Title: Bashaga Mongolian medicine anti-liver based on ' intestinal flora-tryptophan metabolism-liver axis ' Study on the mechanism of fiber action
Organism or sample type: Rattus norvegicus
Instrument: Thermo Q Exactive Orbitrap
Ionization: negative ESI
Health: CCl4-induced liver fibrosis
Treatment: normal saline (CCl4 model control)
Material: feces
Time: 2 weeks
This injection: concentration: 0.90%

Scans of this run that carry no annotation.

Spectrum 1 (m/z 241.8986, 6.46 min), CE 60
61.987  2113; 103.919  9999; 104.919  159

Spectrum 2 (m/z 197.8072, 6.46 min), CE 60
61.091  208; 61.987  2315; 79.036  219; 93.061  201; 103.919  484; 160.841  3398
162.838  9999

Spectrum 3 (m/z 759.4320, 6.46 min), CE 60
69.101  4545; 75.007  9999; 249.068  5517; 337.947  5302; 465.327  5663; 709.797  6293

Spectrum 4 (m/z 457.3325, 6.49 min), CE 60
57.032  5971; 78.958  6454; 343.882  5864; 457.329  9999

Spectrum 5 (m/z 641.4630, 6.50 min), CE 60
59.754  3757; 61.587  4785; 61.653  4567; 75.748  4355; 92.339  9833; 92.345  9999
111.443  5029; 121.763  4895; 129.741  5927; 142.283  4548; 191.758  5185; 243.447  4777
436.803  5483

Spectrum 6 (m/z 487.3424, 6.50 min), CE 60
61.987  9999; 97.954  6879; 119.910  7138; 231.932  8446; 271.173  8656; 319.754  8700

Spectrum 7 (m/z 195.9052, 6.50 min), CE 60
61.987  1576; 64.980  108; 103.919  7328; 156.113  120; 160.841  9999; 161.841  179

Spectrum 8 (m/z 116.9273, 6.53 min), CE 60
99.924  9999; 100.925  1007; 116.927  1649

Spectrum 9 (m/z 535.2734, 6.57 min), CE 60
78.958  1204; 79.956  1401; 96.959  9999; 109.140  606; 194.019  591; 236.926  711
394.012  632; 394.073  652

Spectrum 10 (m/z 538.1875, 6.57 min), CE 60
62.963  422; 78.958  9999; 79.956  350; 82.972  203; 96.959  1177; 99.924  367
125.036  195; 331.887  230; 521.118  243

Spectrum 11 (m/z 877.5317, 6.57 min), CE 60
62.963  376; 78.958  9999; 102.902  314; 215.176  303; 241.218  366; 261.938  329
555.837  380

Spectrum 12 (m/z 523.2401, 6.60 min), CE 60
61.987  9999; 78.958  9560; 96.959  1175; 298.016  599; 368.398  709
